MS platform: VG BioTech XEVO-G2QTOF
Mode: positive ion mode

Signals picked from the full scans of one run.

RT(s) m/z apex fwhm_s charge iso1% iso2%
198 322.121 6.0e2 2 - - -
198 423.182 5.1e2 1 - - -
198 359.670 4.4e2 2 - - -
198 617.238 4.4e2 1 - - -
198 408.186 5.3e2 2 - - -
198 263.120 4.6e2 1 - - -
198 602.212 5.3e2 0 - - -
198 249.121 4.5e2 2 - - -
198 449.175 6.2e2 1 - - -
198 633.240 6.0e2 2 - - -
198 411.155 5.9e2 1 - - -
199 319.129 1.1e3 2 - - -
199 532.265 8.2e2 2 - - -
199 601.207 7.9e2 2 - - -
199 633.215 4.5e2 1 - - -
199 490.181 4.5e2 2 - - -
199 633.231 9.3e2 2 - - -
199 498.211 4.7e2 2 - - -
199 604.227 1.2e3 1 - - -
199 177.052 6.5e2 1 - - -
199 249.098 9.0e2 2 - - -
199 440.168 7.9e2 5 - - -
199 500.227 5.4e2 1 - - -
200 601.198 7.0e2 1 - - -
200 473.240 4.7e2 1 - - -
200 355.099 7.2e2 3 - - -
200 319.124 6.2e2 1 - - -
200 130.968 5.2e2 1 - - -
200 456.180 5.2e2 2 - - -
200 497.232 4.8e2 1 - - -
200 490.166 5.8e2 2 - - -
200 605.230 5.0e2 2 - - -
200 602.205 4.4e2 1 - - -
200 384.192 1.3e3 3 - - -
200 617.228 6.4e2 1 - - -
200 431.179 5.7e2 2 - - -
200 407.137 7.5e2 4 - - -
200 550.720 5.5e2 2 - - -
200 291.175 6.6e2 2 - - -
200 471.226 5.8e2 1 - - -
